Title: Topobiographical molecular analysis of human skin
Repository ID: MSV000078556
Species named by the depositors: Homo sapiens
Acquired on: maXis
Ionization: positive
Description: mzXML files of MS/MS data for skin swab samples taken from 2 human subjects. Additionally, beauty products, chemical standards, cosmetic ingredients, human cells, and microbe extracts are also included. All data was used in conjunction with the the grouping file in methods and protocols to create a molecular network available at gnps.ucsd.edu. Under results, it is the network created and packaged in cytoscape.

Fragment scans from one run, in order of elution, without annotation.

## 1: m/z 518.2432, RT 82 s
[153.0752,34]
[169.1365,33]
[188.0744,63]
[197.1528,70]
[215.1407,100]
[255.0767,35]
[261.1512,33]
[284.1522,39]
[316.7228,34]
[320.1479,34]
[338.1453,35]
[342.0959,36]
[355.2066,52]
[368.9316,36]
[377.9563,40]
[425.2282,40]
[449.1810,33]
[515.2685,54]

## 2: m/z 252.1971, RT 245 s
[112.0835,13]
[115.0914,12]
[120.0805,13]
[125.0761,14]
[127.0367,11]
[129.8816,14]
[148.0527,14]
[156.0996,12]
[204.0857,12]
[205.1279,13]
[209.9522,11]
[213.0240,12]
[222.1302,11]
[226.1292,11]
[229.0819,12]
[240.1492,13]
[250.1335,14]
[252.1969,100]

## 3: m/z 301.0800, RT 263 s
[100.0795,16]
[108.0914,14]
[116.0754,18]
[123.1214,14]
[130.1175,15]
[133.0912,21]
[143.1235,15]
[184.1455,14]
[217.1135,15]
[229.1150,15]
[231.1238,34]
[245.1483,19]
[248.1736,18]
[251.8248,21]
[253.9947,14]
[255.0969,16]
[284.2668,16]
[301.0804,100]

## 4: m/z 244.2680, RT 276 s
[95.0893,15]
[97.1054,15]
[121.1020,12]
[144.8754,6]
[151.1153,11]
[155.0156,12]
[184.0754,18]
[188.0663,11]
[189.0468,10]
[191.1749,13]
[198.1848,11]
[199.1856,12]
[203.7818,11]
[206.0539,10]
[212.0295,16]
[214.1344,14]
[226.1836,26]
[244.2666,100]

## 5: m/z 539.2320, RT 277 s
[124.0761,11]
[184.0757,32]
[229.1812,12]
[285.2799,11]
[357.2889,12]
[360.3180,11]
[363.3106,12]
[377.3109,13]
[385.9132,14]
[446.9917,11]
[483.3538,11]
[501.8363,12]
[515.4639,12]
[518.3286,12]
[519.3321,14]
[536.2660,12]
[537.0262,13]
[539.2323,100]

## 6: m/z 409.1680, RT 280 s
[127.0412,17]
[135.9163,19]
[145.1005,17]
[158.0815,19]
[180.0845,16]
[207.0945,17]
[217.0871,16]
[228.1977,17]
[251.1529,17]
[324.6585,15]
[328.2054,21]
[337.8712,19]
[362.7232,17]
[398.2240,17]
[406.7633,17]
[407.2917,19]
[407.3225,17]
[409.1670,100]

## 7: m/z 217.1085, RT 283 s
[109.0634,4]
[110.0732,9]
[113.9951,4]
[126.9762,13]
[154.1550,6]
[159.1812,9]
[160.0356,11]
[161.1320,9]
[172.2053,11]
[177.9953,12]
[198.1539,11]
[215.0868,10]
[217.1084,100]

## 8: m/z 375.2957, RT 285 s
[105.0689,23]
[131.0904,35]
[133.0997,29]
[161.1359,28]
[189.1734,19]
[208.1463,19]
[235.1880,23]
[247.1720,21]
[255.1212,21]
[312.3137,23]
[321.2592,22]
[333.1568,22]
[339.2608,28]
[339.2891,21]
[355.2578,28]
[357.2849,100]
[358.2952,54]
[372.7043,21]

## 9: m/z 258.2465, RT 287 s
[89.0441,55]
[120.0798,61]
[149.1414,71]
[153.0925,66]
[162.1359,53]
[167.1455,59]
[173.0782,52]
[181.0815,45]
[196.1293,49]
[198.9611,55]
[203.1293,67]
[212.0845,48]
[225.0388,42]
[237.2453,56]
[239.1536,65]
[240.1709,61]
[241.1475,65]
[256.2677,100]

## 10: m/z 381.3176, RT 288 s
[119.8881,8]
[130.0857,10]
[147.1152,12]
[176.0846,8]
[178.1334,7]
[187.1537,8]
[205.0786,8]
[227.1053,8]
[239.0871,8]
[241.0822,7]
[255.9670,8]
[335.2148,8]
[364.3054,11]
[367.7445,11]
[376.0216,9]
[376.2068,9]
[379.2186,7]
[381.3156,100]

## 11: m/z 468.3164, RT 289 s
[120.0841,26]
[184.0769,39]
[185.0806,35]
[189.0660,17]
[191.0732,19]
[226.9825,22]
[236.1468,17]
[338.8590,18]
[356.4059,18]
[404.2920,18]
[438.1796,18]
[447.7279,20]
[460.9978,21]
[461.7625,22]
[465.2372,23]
[466.2982,46]
[466.7391,18]
[468.3161,100]

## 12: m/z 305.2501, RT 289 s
[92.0534,56]
[110.0732,52]
[114.0673,58]
[118.0873,67]
[143.0902,53]
[144.0769,52]
[151.1153,53]
[192.1221,53]
[224.1714,54]
[227.1413,52]
[228.1286,68]
[231.1971,69]
[240.1092,52]
[271.2301,61]
[286.2767,51]
[303.1129,51]
[303.1954,100]
[303.2831,56]

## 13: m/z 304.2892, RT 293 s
[110.0586,3]
[118.0873,3]
[122.0831,3]
[130.0676,3]
[136.0629,3]
[171.1212,4]
[226.1861,3]
[240.2448,3]
[241.2324,3]
[246.0007,3]
[248.1016,3]
[256.2672,13]
[274.1763,3]
[285.1681,3]
[286.2752,4]
[302.1273,3]
[302.2715,5]
[304.2899,100]

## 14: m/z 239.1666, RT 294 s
[95.0835,15]
[111.0394,11]
[126.1014,16]
[133.0240,17]
[135.0319,12]
[137.0991,13]
[141.0585,13]
[151.1178,14]
[157.1127,16]
[165.1663,13]
[177.1710,12]
[190.1231,16]
[203.1151,11]
[205.1270,15]
[221.1915,11]
[223.1898,11]
[237.0953,12]
[239.1664,100]

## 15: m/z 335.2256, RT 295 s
[119.0402,13]
[130.0528,12]
[130.0903,12]
[138.0533,12]
[147.0954,12]
[229.1722,12]
[235.1362,12]
[237.2239,12]
[244.1685,22]
[245.1696,11]
[251.2444,12]
[259.0246,12]
[320.0874,13]
[320.1657,12]
[329.6988,12]
[331.8693,13]
[333.2071,58]
[335.2252,100]

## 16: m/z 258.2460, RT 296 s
[121.1042,28]
[130.0630,20]
[132.0874,22]
[133.0952,20]
[134.0929,21]
[151.1569,27]
[166.0621,20]
[168.1344,20]
[175.1542,22]
[193.1546,23]
[200.1468,19]
[201.1865,19]
[212.2381,41]
[236.1499,19]
[239.1547,22]
[241.1582,22]
[256.3058,32]
[258.2474,100]

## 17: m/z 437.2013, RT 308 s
[93.0445,1]
[112.0919,1]
[113.0986,1]
[137.8547,1]
[227.2177,2]
[271.1351,1]
[292.1505,1]
[293.6790,1]
[313.7001,1]
[322.3654,1]
[327.8631,1]
[367.3937,1]
[374.1919,2]
[378.2078,1]
[418.3170,2]
[421.9126,1]
[435.3392,10]
[437.2013,100]

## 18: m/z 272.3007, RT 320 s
[120.0863,15]
[140.0539,11]
[152.0361,13]
[156.1817,16]
[171.0978,12]
[198.1932,15]
[212.2555,15]
[213.1954,14]
[223.1541,12]
[233.1397,12]
[236.2049,15]
[241.1768,11]
[245.0222,12]
[248.8164,14]
[253.2250,11]
[270.2704,14]
[270.3170,12]
[272.3001,100]

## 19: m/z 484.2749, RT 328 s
[106.0522,25]
[113.1409,9]
[184.0707,17]
[225.2233,15]
[260.0629,14]
[299.2635,100]
[300.2667,20]
[312.2656,25]
[324.6549,10]
[377.2260,11]
[379.2323,78]
[379.8574,11]
[380.2268,22]
[419.8112,12]
[431.3368,10]
[466.2648,25]
[467.2689,17]
[484.2694,18]

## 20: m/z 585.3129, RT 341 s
[109.0323,5]
[127.0457,5]
[251.2405,11]
[255.2388,6]
[295.2319,5]
[300.7667,5]
[315.2097,5]
[323.2620,6]
[325.2794,100]
[326.2825,14]
[327.2887,6]
[335.0795,6]
[405.2472,18]
[473.2362,5]
[521.3875,5]
[549.2912,12]
[567.3010,19]
[579.5165,5]

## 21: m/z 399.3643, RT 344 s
[296.3006,100]
[297.3040,18]
[381.3212,4]
[399.3620,11]

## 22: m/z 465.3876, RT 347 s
[111.0771,5]
[130.0880,6]
[206.1282,6]
[229.2415,5]
[310.0970,9]
[317.2647,6]
[325.2824,7]
[345.1304,6]
[358.2671,7]
[378.2117,7]
[389.4378,5]
[413.3606,6]
[429.2780,6]
[430.7628,7]
[447.3788,6]
[452.8391,6]
[454.2666,7]
[465.3889,100]

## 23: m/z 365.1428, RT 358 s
[154.0735,8]
[163.0489,6]
[164.0409,6]
[208.1405,8]
[248.8415,7]
[266.1863,6]
[270.9419,6]
[276.1725,7]
[300.1909,6]
[317.2116,6]
[325.3291,6]
[331.9382,6]
[345.2208,6]
[362.2461,7]
[363.1137,6]
[363.1870,6]
[363.2450,6]
[365.1418,100]

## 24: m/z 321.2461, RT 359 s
[95.0874,4]
[109.1024,4]
[125.1028,4]
[139.1116,7]
[149.1389,4]
[177.1869,4]
[178.1015,5]
[182.9384,5]
[204.1852,4]
[211.1692,5]
[225.1835,4]
[233.2308,4]
[245.2307,5]
[246.2254,4]
[263.2441,16]
[304.1462,6]
[319.2287,7]
[321.2470,100]

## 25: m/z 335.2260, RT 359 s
[96.1006,5]
[110.0711,7]
[151.0787,6]
[158.0690,5]
[170.1859,9]
[177.1711,7]
[214.7840,10]
[270.1927,6]
[274.2587,6]
[278.1526,6]
[283.1842,6]
[299.2681,7]
[301.2947,6]
[317.2860,5]
[329.6953,6]
[333.1496,6]
[333.2127,31]
[335.2265,100]

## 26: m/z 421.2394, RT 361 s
[116.1308,8]
[136.1158,10]
[141.1293,7]
[187.1210,7]
[199.1716,8]
[209.1547,11]
[240.2048,7]
[275.1620,8]
[285.1254,8]
[295.2969,9]
[321.1446,17]
[321.2440,21]
[345.2375,11]
[364.2363,8]
[369.2451,7]
[418.3658,7]
[419.2376,8]
[421.2366,100]

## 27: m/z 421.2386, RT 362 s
[79.0099,14]
[117.0736,11]
[121.9989,12]
[124.0395,11]
[156.0748,11]
[178.9253,12]
[247.0813,11]
[282.2745,12]
[321.1568,39]
[321.2501,11]
[333.0008,12]
[340.8978,10]
[348.1039,13]
[350.3266,15]
[405.3846,11]
[415.8676,12]
[419.1961,15]
[421.2396,100]

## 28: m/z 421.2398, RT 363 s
[109.1008,8]
[139.1398,9]
[149.0224,9]
[155.0899,9]
[157.0778,9]
[165.1279,8]
[207.1145,8]
[233.1762,9]
[288.1561,8]
[293.1441,8]
[303.2277,8]
[321.1525,8]
[321.2459,10]
[322.1619,11]
[324.2609,9]
[327.2332,8]
[419.2487,10]
[421.2392,100]

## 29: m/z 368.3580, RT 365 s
[108.9928,12]
[125.0984,12]
[128.0228,12]
[143.1664,14]
[145.1077,12]
[189.1617,12]
[193.1657,11]
[219.2140,12]
[283.1206,12]
[301.0565,12]
[303.2866,14]
[307.2447,12]
[310.3099,13]
[315.3051,13]
[331.2609,12]
[335.2477,12]
[366.2701,23]
[368.3569,100]

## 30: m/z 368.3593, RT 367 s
[102.0551,6]
[135.0597,7]
[139.1116,7]
[211.1731,6]
[214.1490,6]
[214.1810,11]
[215.1515,7]
[229.1964,6]
[267.2290,6]
[268.0490,7]
[276.1593,6]
[327.2022,6]
[335.2950,6]
[341.2027,6]
[347.1916,7]
[348.2969,7]
[350.3489,6]
[368.3580,100]

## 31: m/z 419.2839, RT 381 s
[109.1071,3]
[122.0860,4]
[127.1085,3]
[225.1404,3]
[279.2982,3]
[297.6840,3]
[304.8647,2]
[319.2346,5]
[320.2385,3]
[363.7316,3]
[377.2801,3]
[379.3924,3]
[401.2264,2]
[406.2581,3]
[410.9943,3]
[415.9609,4]
[417.2153,4]
[419.2837,100]

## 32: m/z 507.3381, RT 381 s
[112.0540,7]
[127.0399,4]
[136.8314,3]
[215.0960,4]
[233.1337,3]
[247.0588,4]
[260.0564,4]
[319.2272,5]
[337.2798,27]
[339.2947,6]
[367.3235,5]
[380.1948,4]
[469.3459,7]
[473.2709,3]
[492.6555,5]
[505.3289,4]
[505.3670,5]
[507.3385,100]

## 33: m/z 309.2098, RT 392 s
[95.0855,6]
[96.9957,5]
[110.0794,6]
[128.1129,7]
[165.1254,4]
[167.0556,4]
[169.1987,4]
[198.1540,5]
[206.0711,6]
[221.1557,9]
[236.1469,5]
[251.2381,4]
[253.2219,4]
[253.2978,6]
[283.1708,5]
[292.2730,5]
[293.2667,6]
[309.2092,100]

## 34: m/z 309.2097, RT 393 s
[111.0834,6]
[125.0984,5]
[139.0155,5]
[167.0659,5]
[213.1054,5]
[220.1840,5]
[221.1504,5]
[232.8361,6]
[251.1687,4]
[255.8811,5]
[265.1165,5]
[267.1640,4]
[268.2379,5]
[273.0972,5]
[293.2906,6]
[306.2554,4]
[307.1638,6]
[309.2094,100]

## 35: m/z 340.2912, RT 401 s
[98.0701,5]
[175.1463,6]
[176.0424,6]
[184.1699,5]
[241.2015,5]
[260.2489,6]
[261.2253,6]
[263.2455,10]
[277.1451,6]
[286.1541,6]
[298.2805,17]
[299.2784,19]
[299.3025,5]
[302.3175,6]
[305.2399,5]
[325.2071,5]
[338.2845,9]
[340.2909,100]

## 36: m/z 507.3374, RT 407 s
[118.9621,11]
[143.0950,11]
[209.0828,17]
[221.0023,11]
[221.1212,24]
[225.0783,43]
[225.9349,12]
[297.1900,11]
[319.2256,33]
[323.2231,11]
[326.2841,26]
[337.2782,23]
[339.2929,22]
[411.2242,13]
[492.3995,11]
[505.3152,15]
[505.8277,13]
[507.3410,100]

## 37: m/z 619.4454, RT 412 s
[101.0609,14]
[107.0538,14]
[133.0883,13]
[156.0947,15]
[241.0440,14]
[255.0863,14]
[255.2198,13]
[309.2876,14]
[319.2313,100]
[320.2353,34]
[321.2443,21]
[343.2338,14]
[363.2652,16]
[480.4024,13]
[567.1903,14]
[581.2489,14]
[611.6965,17]
[619.4437,72]

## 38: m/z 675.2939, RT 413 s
[121.1107,14]
[135.0851,14]
[166.0801,15]
[184.0808,15]
[206.0968,14]
[261.2220,14]
[341.2284,14]
[347.2546,14]
[376.2840,15]
[377.1565,23]
[396.1628,16]
[409.1827,21]
[456.3505,15]
[627.4597,15]
[627.4945,16]
[655.3146,21]
[671.4867,15]
[675.2922,100]

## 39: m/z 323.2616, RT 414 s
[109.1050,21]
[111.0834,20]
[111.1211,19]
[143.1131,18]
[149.1341,16]
[167.1456,34]
[178.9626,17]
[199.1744,16]
[211.1413,16]
[213.1867,16]
[247.2491,40]
[265.2570,23]
[283.2643,25]
[305.2990,16]
[306.3041,16]
[321.2058,19]
[321.2428,88]
[323.2598,100]

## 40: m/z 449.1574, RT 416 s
[104.0703,11]
[136.0763,12]
[140.9805,14]
[196.1237,12]
[235.1759,11]
[263.2609,12]
[269.0692,11]
[275.2544,12]
[289.2038,13]
[332.8557,12]
[337.0324,21]
[352.2651,15]
[393.0917,100]
[394.0942,18]
[433.3090,12]
[441.7927,11]
[447.3438,16]
[449.1590,21]

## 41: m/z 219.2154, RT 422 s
[90.1059,7]
[107.0888,10]
[109.1008,7]
[111.1337,9]
[122.1065,6]
[137.1015,7]
[137.1299,7]
[157.1227,8]
[163.1537,9]
[177.0467,4]
[177.1631,6]
[198.0504,7]
[217.1085,100]
[217.2014,20]
[219.2144,17]

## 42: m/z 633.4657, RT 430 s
[109.1071,10]
[137.0871,11]
[139.0741,9]
[197.0943,9]
[199.1716,10]
[312.2610,11]
[331.2790,9]
[337.1716,22]
[363.3183,11]
[481.3008,21]
[566.9117,10]
[583.4495,9]
[618.3604,10]
[630.4627,13]
[630.5025,13]
[630.5824,10]
[631.4566,14]
[633.4673,100]

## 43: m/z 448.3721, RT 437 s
[215.1777,27]
[227.2073,25]
[240.2110,25]
[256.2312,53]
[285.1893,28]
[285.2195,24]
[286.1945,25]
[370.3122,28]
[375.3029,25]
[389.2377,25]
[393.0913,100]
[406.3623,27]
[409.3080,26]
[411.3350,26]
[428.3554,33]
[429.3459,26]
[445.3534,26]
[446.2815,56]

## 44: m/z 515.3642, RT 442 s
[105.0730,13]
[106.0519,15]
[121.1064,15]
[161.1371,16]
[183.1052,13]
[192.1139,18]
[243.1546,14]
[255.2134,15]
[257.2351,15]
[379.3363,32]
[397.4545,14]
[406.7674,19]
[415.2878,14]
[426.2791,14]
[449.3751,14]
[461.3994,16]
[513.3657,16]
[515.3668,100]

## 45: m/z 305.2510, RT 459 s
[138.1001,52]
[156.1171,59]
[181.1270,50]
[181.8934,48]
[190.9028,60]
[223.0591,48]
[237.9076,48]
[247.2502,47]
[259.2520,56]
[261.1128,49]
[285.1087,51]
[285.2632,100]
[287.2377,54]
[288.2406,59]
[299.1855,57]
[303.1584,64]
[303.1896,51]
[303.2354,92]

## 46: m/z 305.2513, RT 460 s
[119.9404,45]
[121.1119,42]
[123.1197,52]
[129.1008,53]
[133.1296,50]
[135.1152,64]
[141.0797,52]
[149.1414,51]
[169.1185,59]
[199.1492,39]
[219.1787,100]
[220.1899,48]
[235.1790,42]
[239.1087,50]
[262.1422,41]
[269.2226,41]
[303.1204,41]
[303.1515,50]

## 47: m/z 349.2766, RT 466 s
[111.1295,5]
[130.0722,6]
[151.0958,7]
[181.1243,6]
[181.1966,6]
[197.1613,6]
[211.1731,6]
[223.9899,5]
[232.1053,6]
[249.1837,6]
[254.7593,7]
[291.2402,6]
[291.2746,6]
[304.2649,7]
[347.1985,6]
[347.2634,100]
[347.3107,7]
[349.2782,55]

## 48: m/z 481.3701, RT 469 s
[177.1128,12]
[178.0883,6]
[205.1100,7]
[215.1136,7]
[261.2285,6]
[279.1986,6]
[286.2349,6]
[293.2225,7]
[338.3468,11]
[350.3043,6]
[381.3242,6]
[419.3625,6]
[439.3320,7]
[441.1282,6]
[455.7389,7]
[478.3426,9]
[479.3612,12]
[481.3728,100]

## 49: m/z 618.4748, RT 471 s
[162.2119,38]
[190.1341,42]
[213.1112,43]
[214.1199,39]
[227.1354,44]
[259.0695,41]
[284.1657,42]
[307.1994,39]
[320.2161,40]
[321.1994,62]
[439.2230,37]
[441.2337,39]
[603.5795,37]
[615.4656,84]
[615.5148,47]
[616.3929,49]
[616.4697,51]
[618.4800,100]

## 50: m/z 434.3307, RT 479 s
[159.0032,9]
[172.1192,14]
[205.1556,10]
[227.0784,12]
[265.1619,9]
[293.2872,11]
[306.2520,10]
[342.3132,12]
[361.7656,10]
[369.2490,10]
[377.3124,9]
[386.3471,11]
[388.3277,19]
[413.3809,10]
[431.3633,11]
[431.3947,10]
[431.6633,14]
[434.3306,100]

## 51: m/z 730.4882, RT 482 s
[201.1668,12]
[236.0980,12]
[246.1693,12]
[319.2301,15]
[347.6959,12]
[349.2732,13]
[350.2679,24]
[366.1330,12]
[406.3425,20]
[648.5596,13]
[671.5331,16]
[686.4628,17]
[713.5701,16]
[727.4482,24]
[727.5739,12]
[728.0051,18]
[728.5278,34]
[730.4939,100]

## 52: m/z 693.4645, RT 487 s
[109.1050,18]
[159.1160,15]
[192.1139,14]
[227.1294,16]
[228.1437,15]
[253.2282,14]
[265.1068,15]
[390.3648,16]
[411.2437,14]
[415.2919,15]
[415.4135,15]
[618.6672,16]
[685.9941,16]
[691.1471,15]
[691.4612,25]
[691.5004,20]
[691.5909,17]
[693.4655,100]

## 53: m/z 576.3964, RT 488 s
[95.0855,8]
[172.1062,8]
[313.2815,10]
[314.2846,9]
[336.3223,8]
[347.2806,8]
[419.2410,9]
[555.3024,8]
[555.7107,9]
[556.3063,14]
[566.3956,8]
[573.3155,12]
[573.4085,10]
[573.4599,10]
[573.9075,10]
[574.3194,12]
[574.4387,22]
[576.3945,100]

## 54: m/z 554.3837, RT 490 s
[181.1243,20]
[188.1100,21]
[243.0492,20]
[276.1593,21]
[277.1551,18]
[367.3267,30]
[395.3082,18]
[469.2338,18]
[474.3749,20]
[543.8929,19]
[551.4590,22]
[551.6317,27]
[551.8908,39]
[552.3401,34]
[552.4041,30]
[552.6564,19]
[552.8075,20]
[554.3852,100]

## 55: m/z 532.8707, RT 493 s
[128.0183,27]
[173.0861,27]
[173.1672,27]
[197.1250,30]
[204.0915,26]
[221.1472,29]
[223.1007,28]
[229.1211,34]
[231.1850,26]
[366.2732,37]
[406.2661,31]
[406.7554,26]
[407.2570,28]
[467.3571,29]
[468.3639,28]
[522.3926,37]
[529.9067,46]
[532.8687,100]

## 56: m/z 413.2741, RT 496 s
[109.1091,4]
[147.1249,6]
[161.1371,4]
[187.1483,4]
[189.0152,5]
[205.2069,5]
[270.1927,4]
[271.2187,6]
[286.8342,4]
[301.1494,12]
[337.3304,4]
[338.3650,5]
[366.3716,6]
[377.3458,5]
[389.4418,4]
[395.3323,5]
[411.3194,14]
[413.2724,100]

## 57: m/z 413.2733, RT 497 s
[107.0847,4]
[142.0856,5]
[221.1442,4]
[225.1583,6]
[249.1240,4]
[271.2105,4]
[289.2207,5]
[301.1478,14]
[336.2718,4]
[366.3807,9]
[367.3950,4]
[375.1054,6]
[394.3755,4]
[395.0947,6]
[396.3461,4]
[397.2761,4]
[411.3235,8]
[413.2745,100]

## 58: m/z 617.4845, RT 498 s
[111.0834,8]
[133.0929,6]
[189.1235,7]
[197.1641,9]
[224.1328,6]
[225.1911,9]
[246.2317,6]
[275.2115,7]
[317.0487,6]
[335.2003,7]
[347.2843,7]
[358.2784,8]
[413.2658,7]
[599.4845,7]
[614.9403,7]
[615.4642,20]
[615.9245,8]
[617.4856,100]

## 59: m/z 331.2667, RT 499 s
[134.0929,11]
[139.1140,6]
[141.0892,15]
[228.1978,11]
[233.0972,17]
[239.2471,11]
[241.1676,12]
[243.2260,13]
[275.0597,15]
[280.9661,8]
[283.2846,28]
[287.0835,16]
[289.1632,10]
[327.2908,8]
[328.7625,17]
[329.1745,16]
[329.2426,23]
[331.2669,100]

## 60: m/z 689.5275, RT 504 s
[169.8176,15]
[199.1716,15]
[215.0581,16]
[337.1770,15]
[340.1665,18]
[371.1663,15]
[389.9601,16]
[634.8951,17]
[640.2388,16]
[673.4450,18]
[674.5724,15]
[682.4163,15]
[686.4617,43]
[686.9601,35]
[687.4210,22]
[687.4656,21]
[687.9874,16]
[689.5328,100]

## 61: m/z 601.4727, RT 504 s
[148.1230,17]
[173.0363,16]
[186.1293,20]
[205.0929,16]
[217.1106,16]
[266.1896,18]
[316.2453,16]
[317.0629,31]
[324.6909,17]
[339.2955,40]
[340.2917,17]
[377.3226,16]
[420.2761,17]
[516.0558,18]
[588.3939,16]
[598.4061,33]
[599.3937,39]
[601.4745,100]

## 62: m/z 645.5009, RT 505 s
[209.0828,17]
[221.1265,15]
[233.0821,17]
[309.2947,16]
[313.2459,16]
[328.3027,15]
[335.2477,18]
[338.3473,39]
[384.9800,17]
[385.2845,15]
[440.2931,16]
[493.3357,26]
[642.4391,25]
[642.9421,31]
[643.4447,27]
[643.5021,40]
[643.6050,19]
[645.5054,100]

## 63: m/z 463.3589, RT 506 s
[109.0364,9]
[114.0228,10]
[155.0131,9]
[209.1893,10]
[217.1985,10]
[221.1087,8]
[227.2013,8]
[254.1406,11]
[313.3199,9]
[342.2249,8]
[354.8569,10]
[355.3404,9]
[398.8833,9]
[410.3132,11]
[422.2560,8]
[461.2563,10]
[461.3378,11]
[463.3623,100]

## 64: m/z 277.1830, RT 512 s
[93.8810,11]
[122.0890,13]
[127.0570,13]
[145.1053,11]
[149.0273,12]
[153.1319,13]
[161.1447,12]
[163.1175,10]
[166.0750,14]
[207.1375,12]
[219.1935,11]
[231.1427,9]
[241.0502,10]
[254.0741,10]
[259.1239,10]
[261.2220,11]
[275.1107,12]
[277.1819,100]

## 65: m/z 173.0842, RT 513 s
[109.1008,13]
[171.0588,9]
[173.0828,100]

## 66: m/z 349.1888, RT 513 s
[121.1108,4]
[124.1214,3]
[144.8491,3]
[159.9350,4]
[171.1187,4]
[186.9660,3]
[230.9855,3]
[239.1456,3]
[289.0279,4]
[303.8168,3]
[309.2072,4]
[313.1051,3]
[322.7834,3]
[332.1448,3]
[334.2833,3]
[347.2642,3]
[347.3029,3]
[349.1905,100]

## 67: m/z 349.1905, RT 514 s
[105.1240,5]
[189.8435,6]
[209.0771,6]
[215.8932,5]
[219.1817,7]
[235.1637,6]
[237.7267,6]
[297.0940,5]
[302.2760,6]
[305.2677,10]
[307.1541,7]
[307.2343,6]
[331.2791,6]
[333.0444,5]
[339.0275,6]
[341.7026,7]
[347.3214,6]
[349.1903,100]

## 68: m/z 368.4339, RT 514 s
[125.1362,10]
[129.0534,12]
[153.1639,12]
[177.1128,11]
[181.1591,11]
[207.1833,14]
[211.2078,11]
[225.1075,10]
[225.1881,11]
[255.1277,11]
[268.2673,11]
[291.1689,12]
[307.3005,11]
[335.2222,14]
[335.2659,10]
[335.2987,11]
[351.3400,13]
[368.4308,100]

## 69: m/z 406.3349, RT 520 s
[163.1582,12]
[192.1417,14]
[202.1695,15]
[203.0727,11]
[203.1776,12]
[227.2013,11]
[241.2046,11]
[292.1948,13]
[341.9747,12]
[346.2509,12]
[358.3387,11]
[360.3303,70]
[361.3419,22]
[361.3798,11]
[396.0639,13]
[404.3441,12]
[404.4041,11]
[406.3379,100]

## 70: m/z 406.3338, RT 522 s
[172.1192,9]
[178.1228,9]
[182.0598,10]
[197.1250,12]
[229.2024,9]
[239.2655,10]
[251.1918,9]
[266.0112,12]
[290.0229,10]
[333.2913,10]
[365.3532,10]
[384.2350,12]
[403.3133,9]
[404.2041,9]
[404.3201,9]
[404.3681,11]
[404.7721,15]
[406.3350,100]

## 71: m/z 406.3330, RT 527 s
[123.0424,7]
[217.0872,7]
[228.1918,7]
[229.1951,7]
[231.1790,7]
[250.1831,15]
[267.1835,8]
[308.0960,9]
[310.1733,7]
[316.1604,7]
[338.3467,7]
[360.3314,26]
[361.3391,7]
[362.3378,13]
[364.8781,7]
[404.2069,9]
[404.3151,7]
[406.3359,100]

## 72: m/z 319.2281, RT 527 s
[143.0165,10]
[152.0705,10]
[154.0661,11]
[177.1102,12]
[183.1887,11]
[193.1657,10]
[198.0672,12]
[205.1983,9]
[230.1700,12]
[249.1962,9]
[273.1893,12]
[277.2213,13]
[285.2263,12]
[291.2165,12]
[317.1337,13]
[317.1585,10]
[317.2102,24]
[319.2309,100]

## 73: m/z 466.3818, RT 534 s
[107.9674,23]
[236.1866,18]
[261.2210,17]
[298.9276,16]
[313.1016,19]
[323.0443,23]
[385.3040,19]
[393.8977,17]
[419.2473,18]
[420.2557,17]
[424.3717,17]
[446.9583,19]
[463.3625,38]
[464.2110,17]
[464.2449,17]
[464.3114,17]
[464.3579,31]
[466.3784,100]

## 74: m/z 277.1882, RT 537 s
[137.1364,33]
[142.1638,50]
[146.0653,31]
[149.0287,50]
[186.0940,62]
[188.1509,36]
[192.1222,36]
[206.1653,41]
[207.1775,43]
[212.0225,50]
[219.1758,41]
[220.1899,35]
[239.1333,36]
[247.1283,45]
[254.0695,70]
[256.0625,38]
[275.1167,100]
[275.1620,37]
